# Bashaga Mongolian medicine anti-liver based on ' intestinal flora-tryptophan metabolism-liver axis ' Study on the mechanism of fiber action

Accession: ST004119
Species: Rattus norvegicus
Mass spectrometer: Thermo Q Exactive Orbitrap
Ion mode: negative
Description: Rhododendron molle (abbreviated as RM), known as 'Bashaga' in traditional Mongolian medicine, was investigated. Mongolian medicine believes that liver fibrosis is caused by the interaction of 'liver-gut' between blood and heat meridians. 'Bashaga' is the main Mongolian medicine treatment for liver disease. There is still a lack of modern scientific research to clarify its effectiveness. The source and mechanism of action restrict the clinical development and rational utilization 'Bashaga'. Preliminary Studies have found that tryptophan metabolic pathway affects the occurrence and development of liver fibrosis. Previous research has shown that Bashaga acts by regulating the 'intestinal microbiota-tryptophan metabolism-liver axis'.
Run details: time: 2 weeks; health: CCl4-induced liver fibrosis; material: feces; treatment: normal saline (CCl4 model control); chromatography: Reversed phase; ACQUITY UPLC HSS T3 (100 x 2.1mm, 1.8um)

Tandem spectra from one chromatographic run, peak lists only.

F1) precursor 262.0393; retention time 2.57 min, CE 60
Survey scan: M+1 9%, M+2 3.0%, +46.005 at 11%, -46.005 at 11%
60.0805=78 79.9559=862 80.9638=999
120.9414=87 181.1449=95 182.7919=98

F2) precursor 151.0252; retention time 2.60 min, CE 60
62.4470=388 68.9847=398 73.7851=360
81.3033=452 104.9265=533 108.0186=999
109.4908=356

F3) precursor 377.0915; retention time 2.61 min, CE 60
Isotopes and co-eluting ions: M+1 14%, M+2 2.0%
55.9206=34 61.9868=59 79.9558=90
80.9638=999 254.0060=38 278.7179=49
358.3394=37 360.3031=39

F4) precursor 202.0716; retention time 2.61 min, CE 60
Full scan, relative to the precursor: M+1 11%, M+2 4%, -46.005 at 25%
51.3407=673 54.9808=709 82.0966=721
87.9236=892 95.1928=920 102.6967=806
105.6404=730 125.2442=883 160.5173=999
181.3407=842

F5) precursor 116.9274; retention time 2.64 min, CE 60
73.0280=29 99.9244=999 100.9245=92
116.9273=165

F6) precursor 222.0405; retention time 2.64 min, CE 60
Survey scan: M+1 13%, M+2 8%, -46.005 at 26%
79.9559=229 80.9637=87 91.0175=999
102.9314=71 104.0489=95 107.0361=79
108.0439=305 131.0363=273 132.0441=320
160.0390=411

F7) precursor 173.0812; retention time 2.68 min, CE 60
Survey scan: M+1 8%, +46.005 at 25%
54.6628=576 73.6774=539 77.7675=646
79.3501=599 92.3441=999 93.7464=717
98.0197=616 115.7192=632

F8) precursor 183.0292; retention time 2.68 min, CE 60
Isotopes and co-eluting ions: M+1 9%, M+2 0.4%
55.0174=476 61.9869=158 69.0334=147
81.0330=201 83.0487=999 93.0335=140
108.0442=775 147.0717=96

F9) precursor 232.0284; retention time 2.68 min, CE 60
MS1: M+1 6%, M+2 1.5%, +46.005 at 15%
66.0334=521 79.9559=999 80.9638=586
82.0283=345 85.0278=137 93.9721=70
94.0284=365 99.9244=392 124.0390=151

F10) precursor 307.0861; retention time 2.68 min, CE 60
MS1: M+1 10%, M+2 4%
57.0329=60 79.9560=518 80.9637=999
88.0253=59 212.0930=54 305.1570=66

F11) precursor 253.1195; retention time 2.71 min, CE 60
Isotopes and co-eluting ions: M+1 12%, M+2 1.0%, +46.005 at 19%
66.0335=705 66.9380=51 79.9557=104
80.9638=97 82.0278=61 83.9040=60
94.0285=999 124.0396=60 133.1074=58
226.1873=62

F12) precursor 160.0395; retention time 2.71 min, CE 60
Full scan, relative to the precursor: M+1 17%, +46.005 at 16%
61.9869=999 71.9111=53 81.8690=60
115.0761=55 129.9871=57

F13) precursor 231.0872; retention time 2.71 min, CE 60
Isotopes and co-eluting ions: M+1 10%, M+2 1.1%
59.0124=189 66.0333=327 79.9559=999
80.9637=867 82.0279=91 85.0282=159
94.0284=379 99.9245=116 124.0396=106
128.0701=90

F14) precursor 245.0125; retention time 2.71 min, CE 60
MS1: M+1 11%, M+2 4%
61.9870=184 79.9559=999 80.9633=27

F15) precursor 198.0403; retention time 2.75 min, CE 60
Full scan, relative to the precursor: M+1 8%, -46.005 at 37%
61.9869=344 81.0206=52 82.0284=999
103.9185=37 109.0157=30 114.9505=38
121.9463=30

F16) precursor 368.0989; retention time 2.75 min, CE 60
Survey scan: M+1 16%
61.9869=850 79.9559=384 80.9636=411
120.0437=267 131.0360=263 132.0448=280
144.0443=225 147.0312=351 160.0393=999
162.0555=317

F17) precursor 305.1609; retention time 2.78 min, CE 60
51.0486=110 59.0125=172 79.9559=999
80.9638=969 107.1295=107 131.0363=200
132.0443=468 147.0319=165 159.0316=600
160.0395=935

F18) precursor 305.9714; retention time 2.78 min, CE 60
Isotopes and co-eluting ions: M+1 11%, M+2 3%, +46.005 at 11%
79.9559=584 80.9637=793 131.0359=101
132.0441=435 147.0316=316 153.9531=69
159.0313=545 160.0398=999 162.0547=358
204.1626=71

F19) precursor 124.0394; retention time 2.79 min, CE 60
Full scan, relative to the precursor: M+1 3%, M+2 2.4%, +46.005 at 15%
74.5250=215 85.1264=265 87.9238=999
92.3406=270 101.7968=245 121.2631=251

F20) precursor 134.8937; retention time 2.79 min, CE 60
52.9081=533 65.0130=678 67.0733=677
92.0238=999 98.0778=620

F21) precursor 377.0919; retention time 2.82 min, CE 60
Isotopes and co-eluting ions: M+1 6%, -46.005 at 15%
61.9870=191 62.0399=98 78.9866=97
79.9560=999 80.9636=619 99.9237=121
154.8294=125 301.1340=114

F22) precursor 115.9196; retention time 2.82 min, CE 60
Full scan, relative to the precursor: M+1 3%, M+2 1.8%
97.9301=26 99.9245=999

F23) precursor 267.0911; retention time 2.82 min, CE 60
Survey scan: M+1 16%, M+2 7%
62.3196=34 69.3956=38 74.2482=36
79.9559=999 80.9638=175 92.3412=52
103.0800=37 126.5066=45 154.4730=40
203.5220=36

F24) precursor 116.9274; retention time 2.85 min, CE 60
99.9244=999 100.9245=85 116.9273=149

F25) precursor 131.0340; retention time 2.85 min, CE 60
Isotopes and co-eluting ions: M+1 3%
70.3139=427 76.8909=375 87.0436=999
92.3414=650

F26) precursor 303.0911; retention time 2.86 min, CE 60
60.9644=47 77.1016=51 79.9559=533
80.9636=999 130.0858=55 233.1174=50

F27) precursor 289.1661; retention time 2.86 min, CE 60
59.0125=115 79.9557=616 80.9638=999
190.7715=129

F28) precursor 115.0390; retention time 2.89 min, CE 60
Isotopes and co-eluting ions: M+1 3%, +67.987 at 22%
80.9442=35 97.9300=638 99.9244=999

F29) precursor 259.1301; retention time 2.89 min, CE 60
57.0879=148 63.9609=145 79.0425=161
79.9560=347 80.9638=999 214.1296=153

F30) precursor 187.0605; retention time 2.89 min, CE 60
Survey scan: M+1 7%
61.9869=999 99.9245=42 103.9186=26
122.8931=126 141.8671=233 144.0445=97
159.8775=39

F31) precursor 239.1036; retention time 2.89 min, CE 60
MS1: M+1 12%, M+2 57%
61.9869=255 66.0334=471 101.9236=999
108.0999=68 179.0879=80

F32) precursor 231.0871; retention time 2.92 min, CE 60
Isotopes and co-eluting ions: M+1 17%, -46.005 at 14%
55.9241=142 57.8972=154 79.9559=999
80.9638=784 94.0650=420 99.9245=329

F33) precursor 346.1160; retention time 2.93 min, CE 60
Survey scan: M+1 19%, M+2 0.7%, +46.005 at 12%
58.0718=220 61.9868=349 79.9558=999
80.9636=372 87.9241=178 92.0489=173
138.1181=175 155.1270=187 234.8961=210
236.2479=205

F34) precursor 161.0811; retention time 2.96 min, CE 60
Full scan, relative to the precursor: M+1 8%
61.9868=999 71.0488=140 85.0644=949
115.9192=148 118.0287=406 119.0488=361
120.0443=99 131.0364=155 132.0444=331
159.0310=96

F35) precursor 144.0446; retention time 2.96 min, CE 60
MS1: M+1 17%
56.9622=39 81.0332=29 83.0490=25
85.9285=52 99.9245=54 101.0595=52
115.9190=45 116.0492=673 117.0524=33
144.0444=999

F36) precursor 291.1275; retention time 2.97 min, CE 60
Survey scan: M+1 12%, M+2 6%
79.9560=107 80.9637=999 92.3432=31

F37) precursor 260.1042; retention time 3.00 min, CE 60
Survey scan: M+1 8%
59.0121=262 79.9557=999 80.9637=279
126.1037=218 160.0395=265

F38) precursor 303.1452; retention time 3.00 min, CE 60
50.9394=41 59.0122=105 78.0320=42
79.9559=999 80.9638=590 83.0485=51
160.0396=187 186.9736=45 189.9132=44
228.8685=54

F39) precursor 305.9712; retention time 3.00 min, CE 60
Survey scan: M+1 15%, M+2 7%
79.9559=92 118.0286=107 132.0443=222
134.0605=87 144.0445=170 147.0315=294
160.0394=999 162.0556=78 202.9672=80
215.9745=136

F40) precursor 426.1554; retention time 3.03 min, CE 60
61.9869=999 79.9559=146 80.9638=144
81.0289=28 103.0283=28 112.9652=30
157.0462=28 306.7717=28 346.4026=32

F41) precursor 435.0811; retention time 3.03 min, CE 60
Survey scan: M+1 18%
79.9558=317 96.9588=157 118.0287=315
120.0441=166 132.0443=143 134.0598=408
144.0444=138 147.0316=462 160.0395=999
162.0548=502

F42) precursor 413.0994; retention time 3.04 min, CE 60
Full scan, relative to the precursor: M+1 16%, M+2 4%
61.9870=199 79.9560=247 80.9636=386
118.0285=266 120.0446=268 132.0448=240
134.0602=272 147.0316=835 160.0394=680
162.0550=999

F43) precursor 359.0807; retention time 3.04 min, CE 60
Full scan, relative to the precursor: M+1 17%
51.6113=83 55.5090=80 58.3444=83
61.5602=91 73.2441=92 79.9559=775
80.9637=999 92.3394=127 92.3445=265
200.6696=85

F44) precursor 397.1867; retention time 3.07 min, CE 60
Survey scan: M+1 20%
73.0915=492 80.9637=999 96.9586=950
126.9263=524 127.1507=498 230.2652=648

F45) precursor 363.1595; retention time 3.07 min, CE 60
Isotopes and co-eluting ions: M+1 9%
59.0123=160 61.9869=77 68.0531=66
78.0813=68 79.9559=999 80.9634=545
96.9587=92 99.9247=178 154.9492=71

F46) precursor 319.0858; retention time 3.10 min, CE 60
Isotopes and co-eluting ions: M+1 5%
79.9557=999 80.9636=854 96.9583=171
97.1103=148

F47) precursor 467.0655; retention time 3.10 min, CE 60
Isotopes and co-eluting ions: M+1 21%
61.9868=663 69.0032=134 79.9560=842
80.9637=999 118.0284=365 132.0442=204
147.0313=345 160.0388=584 214.7941=167
382.0685=170

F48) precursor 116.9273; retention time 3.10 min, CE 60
99.9244=999 100.9246=82 116.9272=158

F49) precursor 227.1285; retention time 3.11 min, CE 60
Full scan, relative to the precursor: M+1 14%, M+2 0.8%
50.1105=333 50.5322=364 53.6489=347
63.1343=381 80.1313=397 92.3413=999
112.8255=398 132.4329=424 166.3346=434
207.7871=388

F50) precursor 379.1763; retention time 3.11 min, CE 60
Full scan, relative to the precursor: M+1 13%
61.9868=191 63.9456=171 73.0279=385
79.9561=436 80.9637=999 202.9012=217

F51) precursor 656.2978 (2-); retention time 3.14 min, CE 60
95.1532=852 113.5543=727 138.3278=951
365.1053=767 521.1166=928 702.9201=875
834.2899=957 1061.5305=999 1064.5629=807

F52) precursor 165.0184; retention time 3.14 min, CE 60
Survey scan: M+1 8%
55.8972=151 61.9868=999 69.0385=193
121.0284=994

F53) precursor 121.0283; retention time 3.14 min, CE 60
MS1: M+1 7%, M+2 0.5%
61.5335=221 63.8485=229 84.2004=296
85.0339=278 85.7337=291 92.3423=999
121.0276=501

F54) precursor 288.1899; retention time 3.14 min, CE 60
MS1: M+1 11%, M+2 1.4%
70.9038=158 71.0488=278 79.9559=723
80.9637=999 81.0332=193 95.0487=611
97.0642=349 123.0802=277 124.0510=261
288.1920=160

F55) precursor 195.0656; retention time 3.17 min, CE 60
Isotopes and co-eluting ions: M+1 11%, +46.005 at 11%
59.0124=70 61.9870=60 79.9558=40
81.0331=999 82.0364=48 91.0539=35
93.0331=36 103.9189=248 116.0491=52
123.0438=91

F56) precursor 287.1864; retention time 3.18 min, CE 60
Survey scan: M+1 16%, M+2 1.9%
79.0539=737 140.1286=712 141.0405=866
146.1142=814 169.9023=813 287.1860=999

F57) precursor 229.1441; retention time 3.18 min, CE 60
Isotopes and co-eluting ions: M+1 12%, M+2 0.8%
57.0330=988 81.0332=519 97.0646=729
123.0798=529 137.0961=999 229.1441=737

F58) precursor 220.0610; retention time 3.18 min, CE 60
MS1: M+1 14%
92.1056=102 116.0493=158 127.0050=95
130.0647=99 132.0444=999 144.0444=383

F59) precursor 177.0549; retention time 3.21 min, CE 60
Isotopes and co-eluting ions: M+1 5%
70.3945=635 80.7156=625 87.5932=740
91.1798=583 92.3432=999 114.6587=716
174.5726=682

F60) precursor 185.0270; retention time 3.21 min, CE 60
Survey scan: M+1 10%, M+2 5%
79.9559=999 119.0489=35 121.0645=109
185.0264=48

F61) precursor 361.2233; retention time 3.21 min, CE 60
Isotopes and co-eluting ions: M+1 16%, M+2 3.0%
57.0330=557 61.9869=999 71.0486=105
73.9291=87 79.9560=595 80.9636=458
80.9886=86 81.0332=165 83.0488=376
87.0439=80

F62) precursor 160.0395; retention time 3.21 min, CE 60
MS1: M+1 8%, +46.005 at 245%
61.9869=218 64.0176=44 103.0412=42
107.9344=36 131.0365=462 132.0440=183
160.0395=999

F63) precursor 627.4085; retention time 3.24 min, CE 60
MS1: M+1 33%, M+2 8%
61.9869=999

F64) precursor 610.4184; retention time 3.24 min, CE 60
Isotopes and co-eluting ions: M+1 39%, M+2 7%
103.0083=538 103.1225=584 317.6903=999
486.8645=840 538.1202=683

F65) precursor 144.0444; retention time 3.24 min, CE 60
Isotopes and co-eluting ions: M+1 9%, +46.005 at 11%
116.0492=695 117.0523=55 144.0443=999

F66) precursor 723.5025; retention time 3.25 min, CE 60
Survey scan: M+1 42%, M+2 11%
58.0283=853 58.0383=192 112.0753=999
130.0853=331 293.8227=258 301.0106=277
520.9240=310 677.4949=301

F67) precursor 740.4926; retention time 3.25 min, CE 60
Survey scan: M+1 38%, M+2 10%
61.9869=999

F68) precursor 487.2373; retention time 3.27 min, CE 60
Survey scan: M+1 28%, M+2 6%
61.9868=60 79.9558=163 80.9637=999
90.0175=27 91.9308=26 96.9589=34
248.9211=33 323.2336=33 430.1272=31

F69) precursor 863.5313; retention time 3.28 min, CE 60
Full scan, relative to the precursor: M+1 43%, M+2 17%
79.9559=999 121.0647=417 129.9917=39
185.0266=337 355.6982=45 366.9460=44
375.9088=44 417.8586=37 520.9176=52

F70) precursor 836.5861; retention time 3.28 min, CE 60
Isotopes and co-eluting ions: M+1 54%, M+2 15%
58.0283=999 103.9297=264 112.0750=411
129.1017=474 130.0863=360 256.9172=283
374.0249=275 425.0261=302 509.3185=285

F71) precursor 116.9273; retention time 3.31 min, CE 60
92.3432=28 99.9244=999 100.9245=80
116.9273=153

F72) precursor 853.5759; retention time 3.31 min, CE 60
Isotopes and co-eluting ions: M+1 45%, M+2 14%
61.9869=999

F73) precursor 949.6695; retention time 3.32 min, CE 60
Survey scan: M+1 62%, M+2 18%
106.9690=777 285.3185=821 315.9724=931
319.3079=835 379.3710=891 909.0691=999

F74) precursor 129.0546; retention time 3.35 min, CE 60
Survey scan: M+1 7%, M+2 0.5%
54.0580=862 60.6605=826 63.1710=799
69.8160=822 71.3592=817 84.4119=802
101.4759=833 106.1926=960 117.7228=999
120.7161=862

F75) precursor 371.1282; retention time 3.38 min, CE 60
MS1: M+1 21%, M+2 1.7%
59.0124=59 61.9865=24 79.9559=999
80.9638=262 96.9589=33 97.1191=28
240.0283=25 274.0613=26 312.3839=29
346.8990=27

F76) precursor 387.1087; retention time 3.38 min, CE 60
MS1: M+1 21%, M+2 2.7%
108.0204=239 109.0282=999 147.0444=315
159.0440=271 211.0396=124 225.0554=124
237.0556=301 253.0505=191 254.0582=132
269.0816=121

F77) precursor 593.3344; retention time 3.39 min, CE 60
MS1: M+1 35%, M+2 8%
59.0124=999 61.9868=235 79.9558=128
80.9636=96 94.0647=256 96.0806=98
120.0803=293 124.0753=228 134.0962=115
520.9489=83

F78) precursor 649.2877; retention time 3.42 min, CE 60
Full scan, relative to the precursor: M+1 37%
58.9072=587 61.9869=703 80.9639=735
120.0807=999

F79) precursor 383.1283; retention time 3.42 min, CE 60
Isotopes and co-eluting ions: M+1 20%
61.9868=130 79.9561=284 80.9637=999
82.9599=27 96.9587=45 109.0518=71
124.0757=51 131.8826=40 235.0388=38
364.7331=32

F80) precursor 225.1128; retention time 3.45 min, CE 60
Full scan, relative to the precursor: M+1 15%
59.0124=999 61.9869=576 66.9941=72
79.9558=98 81.9517=90 87.9239=358
90.1187=89 104.9273=264

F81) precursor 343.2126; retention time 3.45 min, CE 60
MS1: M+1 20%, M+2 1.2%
57.0334=754 79.9558=999 80.9639=640
90.9811=542 145.0544=599

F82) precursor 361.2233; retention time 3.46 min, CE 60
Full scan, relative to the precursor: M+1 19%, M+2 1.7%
59.0123=906 61.9869=352 73.0280=180
79.9561=608 80.9637=999 96.9591=219
107.1356=225 108.0202=411 121.0285=331
135.0439=720

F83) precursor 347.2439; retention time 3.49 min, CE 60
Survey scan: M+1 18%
57.0332=132 59.0125=223 61.9869=245
79.9556=540 80.9637=516 96.9586=592
108.0205=999 134.0356=150 135.0438=145
152.0094=207

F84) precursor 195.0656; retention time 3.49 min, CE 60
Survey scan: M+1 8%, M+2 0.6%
61.9869=93 91.0539=128 93.0331=103
103.9189=373 108.0204=49 121.0281=97
134.0362=34 135.0440=999 136.0527=141

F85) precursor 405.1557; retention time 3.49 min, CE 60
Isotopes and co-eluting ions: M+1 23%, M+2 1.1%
59.0123=186 61.9868=618 79.9557=497
80.9636=999 107.0484=230 109.0280=695
121.0285=405 135.0438=687 137.0237=796
161.0601=428

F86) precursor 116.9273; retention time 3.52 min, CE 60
99.9244=999 100.9245=91 116.9272=165

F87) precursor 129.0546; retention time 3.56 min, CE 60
54.9693=514 59.2239=529 65.5458=513
65.8365=563 92.3410=999

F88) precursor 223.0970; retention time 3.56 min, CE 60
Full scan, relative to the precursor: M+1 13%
79.9558=999 81.0331=270 84.1153=161
96.9585=601

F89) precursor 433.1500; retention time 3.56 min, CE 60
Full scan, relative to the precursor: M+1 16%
61.9868=899 79.9557=804 80.9640=544
95.0125=744 96.9584=669 115.9190=429
123.0073=999 124.0154=464 141.0906=501
294.0095=479

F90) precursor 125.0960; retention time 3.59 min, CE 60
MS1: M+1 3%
62.6467=215 92.3387=242 92.3441=999
96.2690=203 100.5139=244 120.0047=219

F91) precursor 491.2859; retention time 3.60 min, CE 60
59.0125=162 61.9869=604 69.0335=162
80.9638=322 119.0489=999 134.0598=239
291.3010=156 317.0788=144 360.2170=148
410.7232=154

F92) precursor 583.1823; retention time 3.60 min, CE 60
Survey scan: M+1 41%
61.9869=999 79.9560=251 96.9587=164
107.0488=135 134.1070=143 135.0440=137
227.0703=233 268.9753=145 295.8629=142
317.8710=139

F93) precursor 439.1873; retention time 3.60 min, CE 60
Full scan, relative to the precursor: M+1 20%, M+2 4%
61.9869=811 79.9559=96 80.9638=100
96.9586=107 133.0284=246 134.0361=999
135.0442=666 175.0258=114 291.0104=66
355.1840=65

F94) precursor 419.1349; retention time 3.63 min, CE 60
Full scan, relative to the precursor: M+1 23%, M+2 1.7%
59.0125=232 79.9558=197 93.0330=205
108.0204=999 115.0706=181 121.0280=455
123.0073=196 149.0238=246 162.0311=437
357.1230=188

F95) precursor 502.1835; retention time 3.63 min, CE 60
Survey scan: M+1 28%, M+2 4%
61.9869=999 96.9585=21

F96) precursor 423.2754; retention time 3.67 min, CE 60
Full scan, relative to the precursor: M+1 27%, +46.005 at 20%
57.0331=36 59.0123=80 61.9869=999
79.9558=55 80.9636=51 96.9590=72
178.2125=41 360.7461=41

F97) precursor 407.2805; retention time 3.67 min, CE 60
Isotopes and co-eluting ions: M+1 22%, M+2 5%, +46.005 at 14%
59.0123=99 61.9870=730 79.9558=425
80.9638=513 81.0331=93 95.0126=628
123.0075=999 138.0311=85 166.9972=99
379.0514=83

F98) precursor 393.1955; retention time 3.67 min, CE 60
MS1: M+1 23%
61.9869=25 79.9559=999 80.9636=70

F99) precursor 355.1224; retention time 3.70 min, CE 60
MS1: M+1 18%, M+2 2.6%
51.6290=24 68.1881=29 71.2684=28
78.5419=26 79.9559=999 92.3430=67
103.0910=25 104.1476=31 132.1028=28
172.2854=30

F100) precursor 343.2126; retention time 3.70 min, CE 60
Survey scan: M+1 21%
58.0405=368 59.0124=689 79.9557=999
80.9635=834 121.0282=424 123.0252=414
132.1538=505 157.1618=455 282.7008=559
